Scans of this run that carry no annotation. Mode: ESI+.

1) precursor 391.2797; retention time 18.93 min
+++ (>30%)	148.9400, 279.1267
++ (5-30%)	113.1364, 166.9499, 261.2145, 373.3747
+ (<5%)	331.2769, 349.1937, 359.1026, 374.1572

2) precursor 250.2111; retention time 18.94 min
+++ (>30%)	250.2106
++ (5-30%)	223.9732, 241.9842
+ (<5%)	105.0320, 152.1071, 153.0686, 157.8632, 164.9189, 232.0723, 232.1261, 235.0682

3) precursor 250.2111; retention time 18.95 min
+++ (>30%)	205.1674, 232.2400, 233.1397
++ (5-30%)	83.0568, 162.1461, 165.0840, 166.1664, 169.1366, 176.0846, 177.1087, 178.9987, 193.1370, 194.2296, 207.0535, 209.9661, 215.1320
+ (<5%)	204.0016

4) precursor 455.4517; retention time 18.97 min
+++ (>30%)	227.2438, 228.2790, 349.1842, 351.1962, 352.2089, 397.3763, 411.1343, 437.4825
++ (5-30%)	139.0118, 249.2457, 273.2265, 310.0276, 323.2351, 367.2260, 372.9937, 382.2553, 438.3947, 447.4131

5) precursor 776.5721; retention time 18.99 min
+++ (>30%)	591.6079, 759.6205
++ (5-30%)	184.0594, 255.3042, 262.2799, 385.4084, 594.5439, 691.5212, 733.5548, 758.2936
+ (<5%)	186.0541, 354.2728, 369.7070, 516.2928, 593.1970, 643.0280, 656.2572, 718.6500

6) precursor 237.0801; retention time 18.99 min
+++ (>30%)	116.9666, 195.0334
++ (5-30%)	134.9769

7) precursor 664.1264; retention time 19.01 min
+++ (>30%)	184.0707
++ (5-30%)	107.0235, 123.9460, 133.0843, 277.2135, 359.2994, 369.6745, 406.1829, 557.4673

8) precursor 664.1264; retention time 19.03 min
+++ (>30%)	321.3583, 509.0353, 603.4672, 605.6824, 607.4361, 608.5834, 619.4407, 646.4719
++ (5-30%)	297.2894, 440.1041, 451.1501, 575.9619, 579.1275, 623.0760, 631.5731, 641.4594, 645.6191, 653.2200

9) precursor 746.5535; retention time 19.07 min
+++ (>30%)	133.0841, 184.0706
++ (5-30%)	177.1095, 463.2129

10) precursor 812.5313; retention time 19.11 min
+++ (>30%)	207.8676, 605.6400, 627.5785, 714.5485, 725.6244
++ (5-30%)	645.6439, 726.9686, 794.4164
+ (<5%)	454.2539, 752.1729, 753.7399, 795.6125

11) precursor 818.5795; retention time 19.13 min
+++ (>30%)	633.6898
++ (5-30%)	632.5738, 731.6527, 760.0775, 800.6451, 801.6342, 809.2161
+ (<5%)	184.0703, 205.0062, 301.1466, 435.1942, 518.4565, 582.1190, 665.3533, 720.7775, 758.2070, 774.9634, 791.1592

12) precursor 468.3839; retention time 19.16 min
+++ (>30%)	104.1057, 133.0841
++ (5-30%)	177.1096, 184.0706, 195.1197, 283.1711
+ (<5%)	97.0996, 111.1152, 124.9980, 239.1448, 451.3591

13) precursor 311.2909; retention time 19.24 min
+++ (>30%)	151.1004, 165.1659, 233.2465, 275.2662, 293.2905
++ (5-30%)	95.1071, 109.0981, 123.1105, 125.1036, 127.1244, 137.1058, 149.1223, 177.1592, 179.1618, 191.1518, 193.1830, 205.1901, 249.3131

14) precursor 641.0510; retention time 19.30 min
+++ (>30%)	508.4588, 577.3222, 584.3020, 585.3377, 622.5547
++ (5-30%)	171.1359, 268.9744, 371.0656, 409.2012, 470.4459, 483.4525, 537.2931, 555.6790, 581.3364, 582.6629, 587.8258, 610.9330, 626.3609

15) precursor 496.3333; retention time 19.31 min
+++ (>30%)	104.1058, 184.0707
++ (5-30%)	478.3225, 496.3329
+ (<5%)	313.2696

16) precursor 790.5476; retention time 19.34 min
+++ (>30%)	605.6396, 773.6215
++ (5-30%)	591.4686, 772.5494
+ (<5%)	692.5857

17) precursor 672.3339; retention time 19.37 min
+++ (>30%)	613.4854, 617.1996, 640.0620
++ (5-30%)	262.1892, 263.2599, 299.1128, 510.4135, 535.2339, 572.7867, 611.6336, 655.4118, 663.1294

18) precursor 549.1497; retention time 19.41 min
+++ (>30%)	493.1887, 530.7009, 531.5765, 532.3414, 540.7568
++ (5-30%)	116.9777, 184.0418, 406.2521, 443.2509, 449.2562, 461.4535, 486.3083, 489.4014, 491.2883, 507.8596, 513.3533, 517.7487, 525.4679

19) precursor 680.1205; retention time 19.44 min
+++ (>30%)	662.5718
++ (5-30%)	318.2625, 425.2543, 453.3482, 479.5536, 518.3438, 553.3826, 574.4437, 577.0642, 581.6979, 594.0702, 619.4275, 620.4940, 622.4504, 623.2981, 624.2510, 661.4371, 663.4822

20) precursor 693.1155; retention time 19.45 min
+++ (>30%)	183.9973, 675.5147
++ (5-30%)	518.4338, 520.3135, 569.4781, 573.1827, 577.3244, 590.1249, 594.7324, 611.2475, 630.4730, 633.2560, 635.3356, 649.2706, 654.0202, 657.3084, 658.5339, 674.3580

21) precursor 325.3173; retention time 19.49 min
+++ (>30%)	232.0481, 307.1765
++ (5-30%)	105.1275, 205.0372, 207.0388, 221.1711, 229.1119, 231.1098, 233.0801, 239.2107, 259.3036, 260.8350, 265.1021, 267.2948, 268.1993, 269.1328, 283.2897, 289.2124

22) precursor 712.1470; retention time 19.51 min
+++ (>30%)	285.2070, 379.2444, 425.1714, 443.3357, 537.2604, 613.6583, 676.5027, 693.5581, 694.4839
++ (5-30%)	221.2797, 625.6890, 627.3021, 652.0054, 655.4141, 656.7646, 668.6082, 703.2386, 704.1058

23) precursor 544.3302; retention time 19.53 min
+++ (>30%)	146.9797, 485.2569, 544.3289
++ (5-30%)	104.1057, 339.2846
+ (<5%)	361.2659

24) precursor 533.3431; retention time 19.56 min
+++ (>30%)	193.0979, 376.1697, 392.2819, 432.2328
++ (5-30%)	105.0318, 304.9430, 375.1661, 391.2771, 431.2316, 453.1959, 488.2950
+ (<5%)	103.0375, 124.9546, 165.8058, 177.9572, 182.9136, 304.9977, 419.0647

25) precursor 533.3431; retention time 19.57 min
+++ (>30%)	474.4832, 515.5050, 516.6207
++ (5-30%)	193.0922, 313.0507, 321.0926, 376.4206, 387.3553, 392.2952, 428.3547, 432.3997, 445.3944, 473.3280, 483.6679, 488.4991, 497.3079, 503.7372, 514.4495

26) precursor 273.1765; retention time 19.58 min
+++ (>30%)	273.1767
+ (<5%)	116.9665, 232.9221, 254.9999, 255.1707

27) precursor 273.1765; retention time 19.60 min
+++ (>30%)	117.1148, 151.1729, 171.1871, 189.0292, 215.1956, 237.1218, 243.1453, 255.1172
++ (5-30%)	137.1777, 229.2857

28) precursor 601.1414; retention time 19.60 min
+++ (>30%)	601.1395
++ (5-30%)	133.0842, 219.1712, 262.0471, 263.0489, 273.1757
+ (<5%)	95.0841, 98.9827, 101.8530, 195.1841, 198.8363, 209.9183, 218.8623, 279.3146, 283.2588, 521.1755, 525.3726

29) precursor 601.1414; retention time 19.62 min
+++ (>30%)	267.1017, 469.6920, 556.3438, 568.9838, 570.4374, 573.0280, 582.5383, 583.4744
++ (5-30%)	262.1062, 283.2448, 369.4004, 414.1144, 507.4155, 529.2057, 544.5070, 554.4163, 573.6734, 584.3376

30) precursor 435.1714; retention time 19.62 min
+++ (>30%)	224.9756
++ (5-30%)	98.9830, 165.0288, 183.0391, 223.9750, 228.9991, 433.1553, 435.1711
+ (<5%)	207.9727, 208.9809

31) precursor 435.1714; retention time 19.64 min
+++ (>30%)	228.9420, 322.8454, 379.0894
++ (5-30%)	165.0943, 183.0033, 320.9653, 325.0190, 417.3183, 433.2549
+ (<5%)	391.2165, 392.1980, 393.2954, 415.2491

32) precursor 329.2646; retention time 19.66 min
+++ (>30%)	209.0439, 250.9576, 252.9618, 311.1490
++ (5-30%)	109.1482, 131.0748, 175.0489, 193.2280, 203.0654, 207.1429, 211.1688, 229.1970, 267.1595, 268.2958, 269.2654, 281.1971, 287.1368, 288.2797

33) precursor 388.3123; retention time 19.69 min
+++ (>30%)	370.3371, 371.2397
++ (5-30%)	148.0959, 260.3066, 269.2429, 283.3139, 284.2419, 301.2625, 314.1092, 318.2112, 328.1386, 343.3608, 344.3238, 345.2826, 347.0710, 357.4175, 373.9404
+ (<5%)	160.9952

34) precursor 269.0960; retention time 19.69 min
+++ (>30%)	251.1570
++ (5-30%)	149.1635, 233.1482, 237.2499, 250.2237, 252.2587
+ (<5%)	123.0484, 137.1295, 165.2035, 169.1118, 177.1301, 195.2259, 207.1343, 211.1627, 213.1967, 219.1725, 241.2200

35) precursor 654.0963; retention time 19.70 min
+++ (>30%)	115.0738, 143.0682, 144.0715, 145.0728
++ (5-30%)	116.0771, 117.0778, 150.0445, 171.0624, 172.0658, 173.0671, 226.7387, 241.0593, 327.9562, 497.4084, 515.3849, 516.3882, 566.1881, 607.5529

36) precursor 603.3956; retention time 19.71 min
+++ (>30%)	95.0843, 97.0999, 104.1057, 109.0997, 121.0994, 123.1151, 135.1149, 273.1765, 459.2419, 518.3103
++ (5-30%)	93.0688, 111.1155, 137.1309, 149.1304, 163.1462, 265.2498, 385.1515, 486.2595

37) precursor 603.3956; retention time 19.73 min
+++ (>30%)	476.3975, 491.2484, 529.4768, 585.3237, 593.8392
++ (5-30%)	267.2787, 300.1385, 361.2995, 370.2876, 391.1998, 463.8669, 503.4765, 517.3797, 543.5513, 547.2178, 559.1521, 574.2294, 575.1483

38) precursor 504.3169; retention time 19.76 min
+++ (>30%)	363.3255, 487.2979
++ (5-30%)	445.3199, 486.3497, 495.8931

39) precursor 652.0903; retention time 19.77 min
+++ (>30%)	115.0738, 143.0681
++ (5-30%)	171.0626, 547.0477

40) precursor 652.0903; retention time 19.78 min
+++ (>30%)	635.0802
++ (5-30%)	170.9798, 634.4175

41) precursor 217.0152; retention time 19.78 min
+++ (>30%)	217.0150
++ (5-30%)	155.0682, 173.0784, 177.0058
+ (<5%)	111.0425, 114.0898, 115.0490, 120.9805, 133.0995, 135.1146, 138.9908, 157.0945, 161.0939, 174.9685, 175.9829, 187.0010, 193.9925, 199.0938

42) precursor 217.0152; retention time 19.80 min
+++ (>30%)	157.0002, 199.0842
++ (5-30%)	115.1399, 155.0579, 173.0964, 175.0938, 176.0256
+ (<5%)	114.1257, 160.1097, 161.1152, 185.1502, 189.0652

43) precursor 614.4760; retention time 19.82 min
+++ (>30%)	415.3001, 597.5107
++ (5-30%)	529.3799, 554.3171, 596.4046
+ (<5%)	206.1143, 330.9425, 359.2085, 397.2527, 429.2228, 457.1411, 570.3494, 571.4901

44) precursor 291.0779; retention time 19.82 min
+++ (>30%)	179.1041, 235.1663, 291.0775
++ (5-30%)	95.0841, 109.0992, 121.0993, 123.1155, 133.0988, 207.1733, 249.1810, 249.9637, 267.9343, 271.2190, 273.1237, 273.1725, 273.2509, 289.0860, 289.1149

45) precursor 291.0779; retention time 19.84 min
+++ (>30%)	235.2317, 273.2288
++ (5-30%)	153.0949, 177.1868, 179.1068, 181.2284, 203.0789, 207.1326, 229.1194, 231.2327, 245.2329, 246.0443, 247.1077, 248.8562, 259.2710, 268.7350, 274.1754, 289.0477

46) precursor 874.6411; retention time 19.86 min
+++ (>30%)	689.7325, 787.4972
++ (5-30%)	590.3212, 603.6658, 788.4060, 815.5006, 856.7507, 857.7780
+ (<5%)	503.3604, 830.1844, 839.2148

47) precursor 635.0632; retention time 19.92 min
+++ (>30%)	616.6970, 617.4023
++ (5-30%)	143.0801, 171.0026, 219.0837, 295.2820, 379.2144, 406.2155, 416.1770, 458.9668, 481.1605, 503.2947, 568.9123, 579.4069, 591.0676, 618.8026
+ (<5%)	184.0193, 578.3840

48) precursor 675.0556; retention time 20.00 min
+++ (>30%)	657.0706
++ (5-30%)	184.0984, 615.0403, 647.1533
+ (<5%)	643.0741, 658.0655

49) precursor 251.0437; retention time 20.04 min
+++ (>30%)	233.1938
++ (5-30%)	117.1421, 175.0349, 177.1331, 191.1628, 205.1449, 215.1569, 234.0872
+ (<5%)	121.0868, 123.0763, 153.1711, 195.1286, 209.0812

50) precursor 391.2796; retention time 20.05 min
+++ (>30%)	149.0213
++ (5-30%)	167.0315

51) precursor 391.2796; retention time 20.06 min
+++ (>30%)	148.9472, 279.0932
++ (5-30%)	113.1260, 167.0104, 261.1576, 350.2423, 373.1963
+ (<5%)	313.1474, 331.2621, 349.1195, 374.1660

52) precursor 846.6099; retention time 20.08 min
+++ (>30%)	661.5991
++ (5-30%)	517.2876, 605.6053, 628.1014, 759.5518, 761.5250, 788.4132, 801.7383, 828.4637
+ (<5%)	402.4075, 524.3086, 564.3024, 639.5054, 660.7868, 786.5852, 790.5576, 816.0465, 840.2979

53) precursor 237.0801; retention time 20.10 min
+++ (>30%)	116.9665, 195.0332
++ (5-30%)	134.9768
+ (<5%)	152.9870

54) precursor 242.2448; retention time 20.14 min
+++ (>30%)	196.2432, 224.2021, 225.1490
++ (5-30%)	111.1122, 129.0757, 135.1102, 142.1153, 154.0640, 181.9078, 184.2295, 197.0793, 201.8773, 210.2005
+ (<5%)	122.1460, 158.1578

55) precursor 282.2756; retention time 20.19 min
+++ (>30%)	264.2286, 265.2799
+ (<5%)	121.1308, 135.0946, 211.2446, 223.0547

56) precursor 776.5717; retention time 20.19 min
+++ (>30%)	184.0705
++ (5-30%)	185.0743
+ (<5%)	130.0109, 133.0842, 499.0172, 531.0602, 560.9117, 742.9681

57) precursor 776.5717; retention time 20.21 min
+++ (>30%)	591.6462, 716.3335, 732.7068, 758.3815, 768.5504
++ (5-30%)	225.0235, 406.1014, 441.2800, 509.4792, 527.1649, 636.7615, 644.3362, 660.9252, 691.9509, 712.7006, 747.0870, 759.3143, 761.5527

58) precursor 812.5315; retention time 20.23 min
+++ (>30%)	207.8827, 605.5564, 627.6213, 714.6951, 725.5967
++ (5-30%)	454.2379, 528.3812, 645.5695, 753.6405, 794.4509, 795.4182
+ (<5%)	184.0477, 356.2158, 441.1990, 524.4006, 562.3822, 767.0820, 776.3407

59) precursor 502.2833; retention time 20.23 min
+++ (>30%)	120.9644, 164.0060, 339.2845
++ (5-30%)	195.0001, 459.2417
+ (<5%)	95.0843, 97.0999, 121.0994, 135.1149, 145.9955, 265.2488, 361.2662

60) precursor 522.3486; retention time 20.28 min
+++ (>30%)	104.1058, 184.0707
++ (5-30%)	504.3375, 522.3477

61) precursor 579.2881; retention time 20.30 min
+++ (>30%)	147.1147, 391.0056, 441.3488
++ (5-30%)	117.0084, 147.0183, 163.0133, 217.0142, 279.0139, 279.1109, 309.0244, 327.0348, 331.1256, 377.0849, 387.1882, 409.1122, 433.1468, 465.1730, 523.0952

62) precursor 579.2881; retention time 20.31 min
+++ (>30%)	465.1577
++ (5-30%)	390.9956, 409.0902, 441.3915, 521.3479, 523.1810, 549.1768, 561.3887
+ (<5%)	467.1156

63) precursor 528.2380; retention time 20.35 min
+++ (>30%)	97.1000, 111.1154, 201.1092, 283.2591
++ (5-30%)	95.0479, 95.0845, 107.0474, 125.1308, 133.0840, 139.1466, 195.2083
+ (<5%)	104.1057, 109.0999, 123.1156, 472.2065

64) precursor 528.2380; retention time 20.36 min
+++ (>30%)	195.1343, 353.1763, 511.2611
++ (5-30%)	283.1825, 510.5011
+ (<5%)	125.1631, 139.0925, 297.1353

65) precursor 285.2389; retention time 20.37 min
+++ (>30%)	285.2383
++ (5-30%)	95.0843, 109.0997, 211.2023, 229.2127
+ (<5%)	97.0999, 103.0740, 111.1153, 123.1152, 124.9981, 137.1307, 153.0012, 158.9928, 160.9741, 173.0082, 193.1918, 222.9648, 266.2705

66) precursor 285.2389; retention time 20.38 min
+++ (>30%)	211.1638, 229.1654, 267.1663
++ (5-30%)	109.1092, 111.0950, 123.1484, 135.0974, 137.1431, 151.0742, 171.1102, 186.9792, 203.0919, 221.1769, 225.1113, 230.0281, 239.2896, 243.2331, 253.2238

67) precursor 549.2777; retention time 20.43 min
+++ (>30%)	444.2903, 493.3221, 514.3188, 531.3315, 532.3160
++ (5-30%)	207.9786, 435.1852, 443.2569, 461.3654, 462.2843, 487.4680, 488.9577, 489.5702, 491.2654, 513.1984, 530.3126, 540.3258, 540.9649

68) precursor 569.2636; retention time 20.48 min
+++ (>30%)	375.2501, 376.3098, 509.2296, 511.2072, 551.3918, 552.4129
++ (5-30%)	341.0755, 382.4715, 410.3799, 439.3070, 453.8828, 468.7393, 483.1946, 517.3743, 518.3670, 525.2247, 526.2593, 550.4224

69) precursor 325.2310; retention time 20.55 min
+++ (>30%)	325.2306
++ (5-30%)	91.0531, 105.0322, 105.0685, 220.0849, 221.0928, 223.9746, 233.1613, 265.0006, 265.9847
+ (<5%)	109.0995, 123.1151, 205.0981, 219.1134, 247.1076, 281.1281, 307.1424, 308.1545

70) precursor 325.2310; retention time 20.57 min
+++ (>30%)	205.0874, 307.2239
++ (5-30%)	105.0612, 123.0725, 179.0551, 191.0934, 193.2354, 219.0969, 233.1045, 247.1196, 251.1150, 259.1813, 265.1199, 266.1828, 281.0424, 289.2541, 297.1771, 308.1737

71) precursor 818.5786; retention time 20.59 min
+++ (>30%)	633.7418, 731.5770, 800.7670, 801.6771
++ (5-30%)	436.1839, 515.5167, 632.8514, 647.4088, 720.7294, 733.4414, 759.6675, 772.5376, 774.2739, 815.6434
+ (<5%)	600.3626, 756.6001, 775.5162, 781.3568

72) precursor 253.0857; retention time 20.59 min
+++ (>30%)	95.0844, 108.9251, 109.0997, 116.9664, 168.9813, 229.9200
++ (5-30%)	97.0998, 123.1149, 132.9613, 133.0641, 137.0950, 137.1316, 138.9905, 150.9534, 152.1047, 195.0338, 235.1969, 239.9147

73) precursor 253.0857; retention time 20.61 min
+++ (>30%)	192.9417, 195.0295, 211.0107, 235.1374
++ (5-30%)	59.0653, 123.1580, 151.0791, 165.1349, 169.0994, 175.0241, 197.1665, 207.1875, 217.2135
+ (<5%)	137.1559, 155.1152, 161.0520, 199.1296

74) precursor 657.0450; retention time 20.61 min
+++ (>30%)	146.9797, 513.2499, 572.3234, 657.0441
++ (5-30%)	95.0841, 133.0839, 199.1297, 215.1253, 601.2981
+ (<5%)	108.0748, 134.9129, 188.1772, 191.2174, 198.9458, 221.8882, 281.1866, 447.7701

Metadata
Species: Homo sapiens
MS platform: LTQ Orbitrap Velos
Extract: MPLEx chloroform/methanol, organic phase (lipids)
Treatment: pandemic H1N1 influenza virus (Cal04)
Method: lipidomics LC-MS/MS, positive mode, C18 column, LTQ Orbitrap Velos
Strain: Calu-3
Time: 12 h
Material: cultured lung cells, lipid extract
Study: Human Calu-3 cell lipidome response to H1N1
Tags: omics, lipidomics, H7N9
